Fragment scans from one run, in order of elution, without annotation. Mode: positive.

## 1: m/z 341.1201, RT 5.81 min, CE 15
mz[105.0691] = 48
mz[105.0732] = 70
mz[128.0592] = 42
mz[132.0207] = 63
mz[143.0851] = 46
mz[145.1042] = 100
mz[157.0623] = 41
mz[157.1026] = 40
mz[159.1171] = 45
mz[199.1506] = 60
mz[207.1133] = 100
mz[239.1757] = 90
mz[260.0657] = 75
mz[271.1983] = 55
mz[273.1045] = 68
mz[297.1009] = 41
mz[303.1923] = 72
mz[307.1323] = 54

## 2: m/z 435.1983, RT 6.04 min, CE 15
mz[117.0599] = 63
mz[151.0396] = 29
mz[156.0062] = 33
mz[161.0583] = 27
mz[165.0076] = 25
mz[165.0926] = 35
mz[173.0611] = 45
mz[173.0946] = 25
mz[191.7698] = 34
mz[209.0910] = 27
mz[259.1272] = 100
mz[259.1447] = 100
mz[264.0491] = 29
mz[287.0372] = 27
mz[300.8673] = 25
mz[339.1699] = 25
mz[356.1021] = 28
mz[435.1987] = 30

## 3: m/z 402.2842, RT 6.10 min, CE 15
mz[108.0815] = 73
mz[131.0862] = 51
mz[133.0989] = 77
mz[187.0053] = 55
mz[203.0198] = 58
mz[209.0788] = 59
mz[219.0700] = 72
mz[244.1745] = 47
mz[250.7316] = 49
mz[264.8320] = 49
mz[268.1116] = 53
mz[269.1902] = 100
mz[273.1295] = 53
mz[295.2093] = 53
mz[341.1623] = 59
mz[352.0509] = 73
mz[369.2648] = 51
mz[382.0362] = 51

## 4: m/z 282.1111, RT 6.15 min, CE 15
mz[119.0831] = 50
mz[129.0721] = 44
mz[134.0961] = 80
mz[141.0701] = 79
mz[143.0874] = 58
mz[156.0944] = 49
mz[157.8900] = 47
mz[162.0639] = 100
mz[167.0871] = 51
mz[171.0924] = 71
mz[175.9765] = 46
mz[177.1308] = 51
mz[198.0702] = 51
mz[202.8606] = 42
mz[212.1281] = 57
mz[223.0436] = 67
mz[223.1083] = 47
mz[227.0903] = 59

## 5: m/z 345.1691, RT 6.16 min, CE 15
mz[117.0702] = 53
mz[128.0631] = 76
mz[129.9765] = 53
mz[135.1158] = 64
mz[171.1143] = 57
mz[178.0132] = 94
mz[179.0859] = 79
mz[196.1058] = 63
mz[198.1182] = 67
mz[207.0669] = 60
mz[212.1104] = 59
mz[226.1461] = 59
mz[229.1301] = 67
mz[263.0957] = 60
mz[267.1403] = 81
mz[270.1957] = 100
mz[286.1682] = 58
mz[345.1740] = 91

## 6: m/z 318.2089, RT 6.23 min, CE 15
mz[107.0856] = 94
mz[129.0687] = 74
mz[141.0715] = 57
mz[154.0822] = 86
mz[155.0856] = 100
mz[159.0796] = 62
mz[160.1200] = 62
mz[173.1320] = 81
mz[179.1123] = 54
mz[183.1158] = 73
mz[185.1356] = 81
mz[189.1128] = 72
mz[197.0968] = 59
mz[228.0692] = 64
mz[241.1949] = 70
mz[256.1353] = 69
mz[265.1945] = 66
mz[279.1284] = 66

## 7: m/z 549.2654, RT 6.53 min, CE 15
mz[195.0680] = 41
mz[207.0717] = 26
mz[213.0761] = 15
mz[241.0845] = 9
mz[300.1826] = 10
mz[331.1210] = 96
mz[332.1277] = 26
mz[350.2273] = 9
mz[355.2206] = 14
mz[372.0894] = 10
mz[375.1758] = 100
mz[375.1832] = 29
mz[375.2124] = 19
mz[375.2535] = 15
mz[376.2197] = 18
mz[507.1499] = 56
mz[508.1524] = 10
mz[509.1591] = 16

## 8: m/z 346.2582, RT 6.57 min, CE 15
mz[111.0438] = 49
mz[135.0592] = 50
mz[138.0256] = 55
mz[146.1053] = 49
mz[147.1187] = 52
mz[149.1309] = 56
mz[157.0704] = 43
mz[177.0952] = 41
mz[210.0609] = 58
mz[210.9852] = 52
mz[215.0377] = 83
mz[236.0339] = 66
mz[242.1946] = 43
mz[267.8807] = 44
mz[304.1464] = 49
mz[325.0042] = 69
mz[329.2090] = 46
mz[346.2595] = 100

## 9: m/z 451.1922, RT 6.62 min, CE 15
mz[107.0880] = 7
mz[169.1062] = 7
mz[195.0699] = 11
mz[200.0234] = 9
mz[257.1520] = 83
mz[258.1579] = 25
mz[275.1597] = 100
mz[276.1674] = 14
mz[277.1435] = 24
mz[277.1715] = 8
mz[279.1528] = 19
mz[279.1954] = 9
mz[294.0752] = 9
mz[297.9391] = 8
mz[313.0945] = 10
mz[334.0714] = 9
mz[432.1874] = 8
mz[436.2784] = 10

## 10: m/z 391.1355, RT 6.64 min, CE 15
mz[101.9042] = 55
mz[105.0711] = 64
mz[107.0847] = 75
mz[119.0861] = 100
mz[144.1030] = 70
mz[149.0258] = 74
mz[150.0290] = 51
mz[173.0271] = 55
mz[179.0760] = 61
mz[184.1106] = 55
mz[187.0959] = 62
mz[207.0782] = 52
mz[249.1698] = 55
mz[260.1162] = 57
mz[311.2051] = 93
mz[319.2422] = 61
mz[327.1532] = 65
mz[391.1356] = 55

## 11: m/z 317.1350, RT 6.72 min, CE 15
mz[105.0731] = 58
mz[129.0693] = 83
mz[130.0807] = 70
mz[133.1016] = 59
mz[135.9816] = 48
mz[144.0915] = 55
mz[148.9897] = 61
mz[150.0533] = 50
mz[155.0860] = 56
mz[160.9921] = 48
mz[165.0694] = 73
mz[168.0896] = 100
mz[179.0839] = 49
mz[193.1001] = 54
mz[195.1167] = 61
mz[202.8877] = 51
mz[217.0977] = 55
mz[219.1162] = 74

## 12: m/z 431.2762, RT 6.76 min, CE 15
mz[120.0535] = 9
mz[144.9856] = 12
mz[208.0433] = 10
mz[209.0481] = 16
mz[217.1573] = 9
mz[239.1006] = 9
mz[239.1780] = 10
mz[254.1425] = 9
mz[255.2158] = 10
mz[293.1102] = 15
mz[295.2088] = 9
mz[308.6730] = 9
mz[326.0061] = 9
mz[393.2062] = 22
mz[411.7480] = 9
mz[417.2214] = 9
mz[431.2707] = 59
mz[431.2788] = 100

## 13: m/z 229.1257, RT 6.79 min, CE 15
mz[113.0421] = 52
mz[117.0009] = 40
mz[119.1239] = 45
mz[121.1058] = 37
mz[143.0887] = 37
mz[145.0994] = 90
mz[148.9097] = 35
mz[159.0489] = 100
mz[162.0589] = 42
mz[165.0715] = 53
mz[166.1245] = 47
mz[170.1085] = 52
mz[174.1302] = 47
mz[180.0808] = 42
mz[184.2286] = 48
mz[186.1060] = 33
mz[191.1180] = 32
mz[199.0742] = 32

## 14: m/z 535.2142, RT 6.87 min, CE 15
mz[358.1735] = 2
mz[359.2554] = 100
mz[360.2580] = 22
mz[361.2613] = 2

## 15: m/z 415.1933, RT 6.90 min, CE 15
mz[105.0692] = 2
mz[111.1194] = 2
mz[126.9690] = 3
mz[143.0866] = 4
mz[159.1154] = 3
mz[170.9018] = 2
mz[177.1279] = 2
mz[193.0554] = 3
mz[213.1670] = 2
mz[239.1048] = 6
mz[239.1613] = 100
mz[240.1638] = 12
mz[241.1664] = 2
mz[295.1966] = 2
mz[357.1166] = 3
mz[373.1283] = 2
mz[384.3235] = 3
mz[415.1926] = 30

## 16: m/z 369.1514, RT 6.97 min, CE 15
mz[108.8959] = 53
mz[127.0529] = 67
mz[165.0911] = 64
mz[166.0240] = 53
mz[204.0838] = 42
mz[205.1068] = 64
mz[209.1308] = 42
mz[210.1118] = 45
mz[210.1213] = 45
mz[213.1639] = 47
mz[220.9071] = 44
mz[227.1846] = 48
mz[235.1374] = 53
mz[248.1531] = 100
mz[260.7443] = 52
mz[286.1648] = 86
mz[289.1461] = 89
mz[297.0052] = 94

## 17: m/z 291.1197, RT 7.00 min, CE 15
mz[116.9847] = 67
mz[117.0702] = 97
mz[119.0856] = 47
mz[121.1008] = 43
mz[124.9705] = 82
mz[124.9932] = 46
mz[135.9855] = 43
mz[146.9929] = 43
mz[147.1158] = 43
mz[159.0426] = 66
mz[159.1145] = 58
mz[159.1217] = 100
mz[161.0945] = 59
mz[176.9105] = 89
mz[217.0392] = 56
mz[222.9745] = 71
mz[231.9485] = 52
mz[239.1164] = 67

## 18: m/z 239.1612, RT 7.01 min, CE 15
mz[128.0636] = 65
mz[129.0721] = 55
mz[131.0188] = 63
mz[136.0187] = 92
mz[143.0872] = 96
mz[144.0953] = 100
mz[150.0986] = 43
mz[158.9298] = 55
mz[163.0076] = 45
mz[170.1075] = 69
mz[173.1889] = 92
mz[185.1302] = 39
mz[186.1422] = 41
mz[197.0988] = 67
mz[200.0076] = 39
mz[209.0935] = 67
mz[233.2729] = 61
mz[237.0178] = 43

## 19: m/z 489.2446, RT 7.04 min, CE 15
mz[136.9199] = 57
mz[161.1329] = 73
mz[162.9100] = 54
mz[186.0210] = 100
mz[199.0211] = 73
mz[206.1266] = 59
mz[217.0322] = 75
mz[235.1057] = 70
mz[247.1327] = 80
mz[295.1956] = 60
mz[296.0213] = 57
mz[323.7762] = 59
mz[393.2792] = 93
mz[395.1101] = 75
mz[402.1803] = 62
mz[402.9721] = 70
mz[414.2387] = 61
mz[452.2460] = 66

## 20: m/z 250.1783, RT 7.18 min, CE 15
mz[105.0693] = 59
mz[113.9643] = 90
mz[119.0856] = 54
mz[125.1081] = 78
mz[144.0906] = 66
mz[155.0851] = 100
mz[167.0852] = 73
mz[167.8590] = 49
mz[167.9217] = 56
mz[168.9270] = 56
mz[169.9222] = 63
mz[177.0643] = 98
mz[191.1228] = 68
mz[196.9779] = 68
mz[208.0830] = 54
mz[208.1650] = 63
mz[218.0705] = 56
mz[226.0990] = 49

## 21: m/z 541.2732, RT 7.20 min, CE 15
mz[189.1642] = 35
mz[326.1800] = 44
mz[345.6692] = 35
mz[354.1562] = 54
mz[368.2863] = 43
mz[369.1434] = 52
mz[373.1665] = 39
mz[378.2173] = 34
mz[387.1832] = 45
mz[398.1842] = 34
mz[440.2238] = 100
mz[441.2276] = 60
mz[456.2498] = 35
mz[458.2335] = 40
mz[468.2364] = 42
mz[484.2072] = 50
mz[508.9961] = 58
mz[527.2858] = 33

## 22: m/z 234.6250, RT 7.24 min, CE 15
mz[107.0880] = 51
mz[128.0638] = 58
mz[130.0725] = 64
mz[133.1008] = 42
mz[135.0798] = 100
mz[137.9780] = 51
mz[142.0418] = 85
mz[145.0625] = 47
mz[146.1042] = 36
mz[152.1229] = 55
mz[152.9064] = 38
mz[159.0903] = 38
mz[169.0234] = 58
mz[179.9747] = 35
mz[193.0988] = 40
mz[194.1046] = 40
mz[202.0771] = 53
mz[217.0966] = 91

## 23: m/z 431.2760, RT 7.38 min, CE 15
mz[121.0615] = 50
mz[130.0624] = 41
mz[149.1364] = 65
mz[161.0970] = 48
mz[170.0932] = 43
mz[206.1547] = 62
mz[210.9969] = 48
mz[233.0258] = 41
mz[235.0979] = 53
mz[259.1685] = 100
mz[271.9804] = 48
mz[289.0712] = 53
mz[317.1453] = 53
mz[339.9561] = 46
mz[375.1117] = 46
mz[391.1963] = 41
mz[428.8717] = 45
mz[431.2808] = 72

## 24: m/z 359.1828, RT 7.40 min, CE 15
mz[134.1037] = 57
mz[159.1124] = 32
mz[176.0843] = 51
mz[186.9128] = 35
mz[190.1618] = 100
mz[218.8979] = 42
mz[219.0641] = 47
mz[220.9467] = 43
mz[229.8476] = 39
mz[237.1203] = 40
mz[245.0476] = 51
mz[262.0804] = 35
mz[277.0946] = 68
mz[277.8334] = 32
mz[318.1482] = 40
mz[337.1418] = 44
mz[343.2682] = 33
mz[344.0904] = 42

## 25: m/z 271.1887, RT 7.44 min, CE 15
mz[107.0497] = 100
mz[111.0450] = 57
mz[114.9650] = 49
mz[147.9245] = 51
mz[148.9339] = 51
mz[149.0457] = 73
mz[151.0046] = 70
mz[154.0804] = 68
mz[159.1175] = 65
mz[165.0186] = 62
mz[175.1230] = 51
mz[185.1362] = 54
mz[186.1228] = 65
mz[191.0391] = 54
mz[226.0729] = 51
mz[227.1823] = 54
mz[246.0690] = 84
mz[263.3143] = 62

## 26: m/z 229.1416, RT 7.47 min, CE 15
mz[105.0346] = 55
mz[108.9947] = 47
mz[116.0654] = 59
mz[128.0632] = 67
mz[130.9020] = 42
mz[145.0640] = 61
mz[145.0699] = 59
mz[151.0757] = 48
mz[157.0601] = 50
mz[159.0793] = 79
mz[161.0602] = 100
mz[172.0900] = 48
mz[173.1367] = 51
mz[188.1156] = 77
mz[191.9899] = 50
mz[200.0813] = 39
mz[213.1303] = 48
mz[229.1437] = 48

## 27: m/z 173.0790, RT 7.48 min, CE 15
mz[130.0761] = 36
mz[132.0545] = 100
mz[144.0980] = 92
mz[149.0244] = 67
mz[155.0698] = 69
mz[157.0628] = 38
mz[157.0948] = 51
mz[159.0828] = 41
mz[159.0980] = 38
mz[162.0891] = 56

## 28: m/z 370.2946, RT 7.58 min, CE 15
mz[123.1159] = 43
mz[153.0701] = 54
mz[157.0892] = 62
mz[161.0280] = 84
mz[185.8928] = 100
mz[213.0993] = 95
mz[223.1314] = 70
mz[224.9142] = 41
mz[231.1761] = 46
mz[287.8472] = 57
mz[300.8821] = 43
mz[324.0561] = 65
mz[330.3082] = 59
mz[331.1595] = 73
mz[335.0862] = 81
mz[353.1697] = 43
mz[362.3799] = 46
mz[370.2974] = 65

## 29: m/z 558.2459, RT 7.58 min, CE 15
mz[128.0659] = 53
mz[163.1468] = 84
mz[177.1599] = 53
mz[181.0714] = 56
mz[239.1747] = 53
mz[326.1247] = 51
mz[335.2254] = 53
mz[341.7956] = 60
mz[345.0356] = 60
mz[347.0471] = 60
mz[351.0495] = 56
mz[392.2922] = 100
mz[400.8605] = 49
mz[439.3011] = 72
mz[502.3129] = 63
mz[519.2499] = 60
mz[539.7309] = 53
mz[551.8038] = 60

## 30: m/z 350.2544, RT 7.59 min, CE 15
mz[115.0569] = 52
mz[115.0951] = 77
mz[119.0845] = 18
mz[128.0619] = 50
mz[143.0879] = 32
mz[171.1206] = 100
mz[191.0716] = 17
mz[192.0350] = 22
mz[194.0889] = 35
mz[205.1270] = 16
mz[213.2429] = 17
mz[214.0611] = 20
mz[250.8669] = 21
mz[267.0911] = 27
mz[267.1213] = 22
mz[269.1082] = 17
mz[293.0505] = 17
mz[341.1313] = 24

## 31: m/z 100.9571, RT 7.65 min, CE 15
mz[100.8758] = 100

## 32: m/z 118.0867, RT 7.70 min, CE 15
mz[101.8067] = 100
mz[102.7428] = 74
mz[112.9399] = 53

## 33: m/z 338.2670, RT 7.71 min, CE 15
mz[150.9622] = 50
mz[156.8679] = 100
mz[190.0728] = 79
mz[224.9173] = 36
mz[282.9917] = 57
mz[295.1153] = 43
mz[323.0918] = 36

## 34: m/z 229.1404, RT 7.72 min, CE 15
mz[120.0537] = 32
mz[132.0832] = 100
mz[149.9395] = 19
mz[181.9384] = 33
mz[203.0818] = 23
mz[216.9281] = 19

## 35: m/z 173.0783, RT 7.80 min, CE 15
mz[121.0320] = 81
mz[126.9110] = 100
mz[132.0840] = 95

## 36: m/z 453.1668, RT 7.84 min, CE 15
mz[128.9529] = 10
mz[134.8335] = 14
mz[175.0080] = 15
mz[211.0086] = 12
mz[239.1596] = 18
mz[281.1507] = 100
mz[287.1983] = 15
mz[304.1584] = 11
mz[311.2720] = 12
mz[316.3125] = 13
mz[358.8102] = 14
mz[385.1768] = 18
mz[391.2627] = 11
mz[398.1821] = 10
mz[413.2651] = 19
mz[426.0616] = 11
mz[429.7928] = 18
mz[453.1662] = 38

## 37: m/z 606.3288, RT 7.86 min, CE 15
mz[145.1018] = 67
mz[173.1366] = 32
mz[255.2095] = 100
mz[255.2154] = 31
mz[267.9814] = 40
mz[273.2214] = 64
mz[323.0546] = 41
mz[349.2395] = 33
mz[397.3096] = 37
mz[457.1039] = 51
mz[494.1642] = 43
mz[520.7707] = 48
mz[527.7635] = 32
mz[576.0831] = 35
mz[583.6899] = 37
mz[586.5843] = 33
mz[599.8083] = 38
mz[606.3262] = 90

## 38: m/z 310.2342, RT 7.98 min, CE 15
mz[124.0079] = 49
mz[127.0073] = 48
mz[135.0153] = 52
mz[184.8893] = 50
mz[185.0073] = 40
mz[185.8809] = 42
mz[186.1252] = 75
mz[201.0327] = 50
mz[205.0970] = 88
mz[209.8742] = 48
mz[210.8695] = 44
mz[225.2524] = 40
mz[230.1483] = 48
mz[242.2466] = 100
mz[243.2887] = 75
mz[264.2796] = 43
mz[268.1043] = 43
mz[292.8332] = 48

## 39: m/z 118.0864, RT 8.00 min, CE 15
mz[102.9959] = 74
mz[106.2908] = 100

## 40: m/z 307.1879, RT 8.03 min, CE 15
mz[100.0775] = 19
mz[119.0613] = 19
mz[132.9740] = 20
mz[154.9987] = 21
mz[174.0179] = 39
mz[179.0867] = 20
mz[184.8847] = 23
mz[210.0908] = 19
mz[216.1739] = 18
mz[231.9365] = 32
mz[235.1457] = 26
mz[236.1051] = 16
mz[241.1016] = 27
mz[260.1412] = 43
mz[265.9471] = 18
mz[279.1080] = 33
mz[290.1953] = 24
mz[307.1866] = 100

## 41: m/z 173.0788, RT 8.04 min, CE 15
mz[132.0790] = 55
mz[146.0722] = 100
mz[157.0900] = 52
mz[158.0960] = 38

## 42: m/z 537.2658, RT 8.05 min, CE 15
mz[135.0295] = 46
mz[174.9961] = 60
mz[184.8895] = 77
mz[200.8546] = 38
mz[246.8569] = 94
mz[265.0266] = 100
mz[278.7830] = 40
mz[339.0358] = 44
mz[354.2212] = 40
mz[358.7882] = 44
mz[362.8365] = 40
mz[379.7627] = 44
mz[380.2425] = 46
mz[386.7975] = 85
mz[397.8705] = 71
mz[445.8396] = 52
mz[485.3870] = 48
mz[494.1646] = 40

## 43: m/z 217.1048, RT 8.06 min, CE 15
mz[115.0551] = 100
mz[123.0794] = 34
mz[127.0573] = 42
mz[128.0586] = 28
mz[133.9320] = 31
mz[143.0744] = 58
mz[163.0820] = 40
mz[164.0838] = 29
mz[173.1096] = 38
mz[177.1510] = 58
mz[192.0387] = 60
mz[192.1180] = 54

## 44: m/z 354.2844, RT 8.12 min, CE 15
mz[103.0767] = 30
mz[105.0795] = 30
mz[148.1080] = 30
mz[155.0827] = 30
mz[192.8398] = 46
mz[195.2006] = 86
mz[213.0401] = 54
mz[230.1425] = 34
mz[235.8351] = 28
mz[242.1752] = 48
mz[245.1535] = 28
mz[256.1409] = 74
mz[256.8140] = 40
mz[262.1155] = 42
mz[272.9356] = 100
mz[318.8170] = 38

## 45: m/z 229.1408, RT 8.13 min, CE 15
mz[102.9694] = 19
mz[147.0559] = 100
mz[150.1250] = 21
mz[151.0414] = 76
mz[152.0420] = 53
mz[153.0194] = 18
mz[174.1288] = 18
mz[183.0669] = 44
mz[187.1166] = 27
mz[223.1232] = 23
mz[229.1406] = 18

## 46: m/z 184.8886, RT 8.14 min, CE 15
mz[115.0526] = 86
mz[122.0055] = 68
mz[140.0685] = 68
mz[170.0990] = 100

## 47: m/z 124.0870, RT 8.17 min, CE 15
mz[103.7633] = 100

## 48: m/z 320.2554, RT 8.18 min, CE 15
mz[144.0796] = 49
mz[145.0781] = 41
mz[147.1022] = 78
mz[166.9130] = 31
mz[184.8877] = 39
mz[189.9670] = 65
mz[192.9659] = 31
mz[208.0296] = 92
mz[209.0914] = 27
mz[241.7231] = 41
mz[277.1422] = 29
mz[282.2196] = 49
mz[310.0757] = 100
mz[314.8267] = 31

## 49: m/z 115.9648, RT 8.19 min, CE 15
mz[104.5173] = 62
mz[112.4228] = 100

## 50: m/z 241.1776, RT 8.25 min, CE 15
mz[128.9682] = 74
mz[147.0804] = 67
mz[152.0653] = 52
mz[171.0666] = 44
mz[183.0880] = 100
mz[213.1290] = 50

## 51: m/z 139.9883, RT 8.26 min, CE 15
mz[113.0736] = 100
mz[132.6271] = 49

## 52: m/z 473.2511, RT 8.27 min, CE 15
mz[112.0729] = 24
mz[112.9909] = 24
mz[184.8886] = 35
mz[186.9119] = 29
mz[200.9255] = 26
mz[204.0906] = 17
mz[215.0299] = 24
mz[223.1313] = 28
mz[227.0529] = 28
mz[239.2761] = 100
mz[256.9996] = 33
mz[280.8306] = 24
mz[347.1439] = 38
mz[351.6788] = 16
mz[363.0959] = 21
mz[377.1382] = 33
mz[380.8111] = 54
mz[413.1721] = 32

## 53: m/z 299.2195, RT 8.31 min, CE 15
mz[117.0197] = 50
mz[119.0712] = 64
mz[121.1265] = 45
mz[129.0697] = 83
mz[130.0673] = 57
mz[132.0815] = 60
mz[133.1023] = 52
mz[145.1010] = 57
mz[155.8694] = 45
mz[175.8678] = 55
mz[179.8502] = 36
mz[195.8868] = 43
mz[198.8728] = 38
mz[209.0394] = 52
mz[225.1383] = 40
mz[247.7728] = 40
mz[270.0124] = 48
mz[299.2210] = 100

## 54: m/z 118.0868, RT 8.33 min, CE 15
mz[118.0879] = 100

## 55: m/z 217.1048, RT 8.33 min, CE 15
mz[109.0398] = 95
mz[115.0989] = 100
mz[118.9227] = 44
mz[122.0734] = 42
mz[128.0636] = 47
mz[135.0807] = 82
mz[157.0991] = 26
mz[171.0866] = 32
mz[173.0504] = 46
mz[177.0459] = 26

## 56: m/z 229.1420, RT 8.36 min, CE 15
mz[103.8477] = 71
mz[132.0665] = 55
mz[146.0834] = 91
mz[158.9021] = 49
mz[169.8198] = 78
mz[171.0919] = 81
mz[173.0821] = 100
mz[184.1686] = 45
mz[189.1159] = 84
mz[200.0621] = 65
mz[202.8358] = 81
mz[213.0683] = 94
mz[229.1423] = 45

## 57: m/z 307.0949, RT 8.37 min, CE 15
mz[115.0556] = 37
mz[128.9546] = 30
mz[149.0924] = 32
mz[156.8893] = 30
mz[168.9757] = 81
mz[184.8902] = 100
mz[249.1666] = 29
mz[267.3249] = 53

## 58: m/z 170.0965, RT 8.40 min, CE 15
mz[167.0754] = 100
mz[170.0947] = 95

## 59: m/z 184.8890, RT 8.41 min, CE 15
mz[105.0493] = 64
mz[145.1011] = 100
mz[146.0987] = 46
mz[148.0879] = 67
mz[158.0576] = 46
mz[158.0971] = 38
mz[166.0867] = 48
mz[182.0552] = 44

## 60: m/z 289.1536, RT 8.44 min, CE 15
mz[108.0770] = 55
mz[121.9099] = 55
mz[130.8452] = 52
mz[132.0815] = 52
mz[147.0058] = 66
mz[170.0719] = 55
mz[199.8710] = 58
mz[207.9694] = 66
mz[209.0898] = 86
mz[234.0410] = 100
mz[267.7286] = 55
mz[268.0565] = 59
mz[273.7803] = 69

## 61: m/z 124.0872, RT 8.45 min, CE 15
mz[123.1310] = 36
mz[124.0767] = 100
mz[124.0858] = 70
mz[124.0906] = 50

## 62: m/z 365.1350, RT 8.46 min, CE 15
mz[145.1003] = 46
mz[222.9061] = 92
mz[237.0719] = 38
mz[282.8485] = 100
mz[302.0627] = 41
mz[307.0871] = 73
mz[365.1374] = 95

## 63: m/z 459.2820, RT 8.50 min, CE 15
mz[121.0894] = 15
mz[129.9898] = 15
mz[140.0680] = 18
mz[162.9423] = 17
mz[171.8056] = 35
mz[200.8638] = 12
mz[318.6765] = 14
mz[326.9260] = 22
mz[327.1435] = 18
mz[345.2068] = 14
mz[346.7875] = 20
mz[364.7176] = 15
mz[382.9449] = 15
mz[420.9930] = 23
mz[440.1409] = 23
mz[444.1746] = 19
mz[457.4828] = 35
mz[459.2868] = 100

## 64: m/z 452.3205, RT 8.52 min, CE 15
mz[132.9151] = 46
mz[155.0671] = 41
mz[180.8956] = 43
mz[182.8916] = 100
mz[184.8900] = 63
mz[200.8657] = 80
mz[205.0943] = 37
mz[252.8737] = 37
mz[300.8839] = 48
mz[311.1411] = 37
mz[312.9304] = 52
mz[316.8454] = 57
mz[353.2638] = 48
mz[357.0429] = 35
mz[361.7975] = 48
mz[370.2721] = 50
mz[372.7692] = 61
mz[409.3101] = 41

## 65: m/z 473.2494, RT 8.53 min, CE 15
mz[105.0690] = 73
mz[163.1492] = 43
mz[184.8819] = 55
mz[184.8915] = 35
mz[225.1398] = 48
mz[246.0747] = 40
mz[278.8905] = 48
mz[311.2914] = 50
mz[327.6854] = 35
mz[349.9446] = 73
mz[371.2350] = 100
mz[417.1468] = 43
mz[433.2252] = 58
mz[440.2496] = 38

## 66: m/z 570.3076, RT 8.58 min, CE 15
mz[197.0787] = 29
mz[213.1041] = 18
mz[215.1276] = 25
mz[224.9028] = 19
mz[269.7243] = 24
mz[312.8767] = 41
mz[322.8718] = 21
mz[346.7879] = 37
mz[412.1801] = 29
mz[418.9266] = 39
mz[464.0929] = 18
mz[497.3770] = 19
mz[504.6656] = 22
mz[513.9235] = 20
mz[539.1414] = 18
mz[552.3901] = 18
mz[570.2999] = 46
mz[570.3144] = 100

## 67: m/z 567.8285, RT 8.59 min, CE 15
mz[142.9524] = 41
mz[142.9982] = 31
mz[148.0036] = 33
mz[158.9602] = 100
mz[249.9682] = 46
mz[267.9415] = 43
mz[273.0703] = 31
mz[283.8232] = 36
mz[303.8474] = 43
mz[311.2995] = 99
mz[339.0493] = 36
mz[387.7520] = 33
mz[388.8424] = 52
mz[416.0626] = 30
mz[467.2124] = 40
mz[471.2361] = 62
mz[515.1974] = 36
mz[536.3368] = 93

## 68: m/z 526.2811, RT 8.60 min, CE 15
mz[129.0513] = 14
mz[184.8891] = 43
mz[201.1105] = 19
mz[228.0196] = 11
mz[332.8249] = 10
mz[359.2283] = 10
mz[363.1829] = 14
mz[365.1011] = 10
mz[370.1926] = 12
mz[375.8615] = 29
mz[419.3690] = 20
mz[422.7927] = 11
mz[434.4951] = 11
mz[453.9138] = 14
mz[487.0830] = 17
mz[514.9339] = 15
mz[523.2661] = 10
mz[526.2798] = 100

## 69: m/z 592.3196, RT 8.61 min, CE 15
mz[106.9509] = 32
mz[184.8882] = 95
mz[184.8920] = 45
mz[185.8898] = 46
mz[202.1950] = 42
mz[244.1187] = 36
mz[252.8763] = 100
mz[314.1785] = 35
mz[320.7747] = 36
mz[322.8630] = 32
mz[330.2290] = 33
mz[363.1829] = 32
mz[421.0995] = 45
mz[444.7764] = 37
mz[451.2326] = 45
mz[491.7488] = 47
mz[592.3141] = 46
mz[592.3271] = 69

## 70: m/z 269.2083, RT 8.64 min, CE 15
mz[101.8832] = 25
mz[114.0388] = 35
mz[126.9559] = 79
mz[136.9286] = 46
mz[148.0903] = 53
mz[151.1142] = 30
mz[172.0828] = 49
mz[172.0965] = 44
mz[173.0791] = 100
mz[175.1178] = 49
mz[182.0964] = 30
mz[189.1129] = 32
mz[196.0885] = 39
mz[209.0313] = 25
mz[225.1270] = 35
mz[258.0727] = 32
mz[262.8484] = 47

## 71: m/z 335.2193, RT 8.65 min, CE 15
mz[117.9209] = 54
mz[132.0780] = 71
mz[148.0762] = 46
mz[149.1075] = 85
mz[160.1128] = 80
mz[161.0795] = 37
mz[168.8970] = 46
mz[171.0721] = 39
mz[201.0933] = 73
mz[220.0834] = 51
mz[225.1832] = 76
mz[247.1254] = 46
mz[250.1023] = 41
mz[273.0744] = 44
mz[279.0748] = 46
mz[318.2083] = 100
mz[327.8233] = 59
mz[335.2148] = 85

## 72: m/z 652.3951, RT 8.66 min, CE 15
mz[117.1403] = 65
mz[184.8876] = 79
mz[215.1492] = 63
mz[310.8402] = 65
mz[336.1268] = 53
mz[360.8956] = 53
mz[373.9783] = 68
mz[383.9062] = 47
mz[406.3923] = 58
mz[442.8671] = 100
mz[492.7813] = 46
mz[495.2537] = 47
mz[522.8002] = 46
mz[572.4061] = 58
mz[616.5518] = 61
mz[625.0305] = 95
mz[625.3691] = 81
mz[637.3495] = 58

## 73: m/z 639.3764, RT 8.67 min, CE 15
mz[184.8861] = 19
mz[198.0665] = 7
mz[200.0571] = 16
mz[229.1024] = 13
mz[242.8492] = 15
mz[258.1184] = 9
mz[260.8175] = 11
mz[271.1511] = 8
mz[326.8351] = 7
mz[408.8269] = 8
mz[485.8032] = 9
mz[507.6742] = 8
mz[512.6755] = 10
mz[556.6516] = 8
mz[595.6760] = 15
mz[596.0096] = 11
mz[596.3622] = 8
mz[639.3681] = 100

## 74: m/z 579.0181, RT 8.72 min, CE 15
mz[139.1322] = 34
mz[158.9655] = 47
mz[212.9968] = 44
mz[242.8548] = 68
mz[299.1583] = 41
mz[301.1375] = 57
mz[301.1455] = 83
mz[315.1823] = 66
mz[328.6810] = 78
mz[331.1757] = 51
mz[342.1929] = 56
mz[364.7558] = 65
mz[435.2242] = 43
mz[460.7373] = 41
mz[495.2519] = 88
mz[545.9602] = 51
mz[551.6600] = 74
mz[558.6558] = 100

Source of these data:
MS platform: Waters SYNAPT G2-S
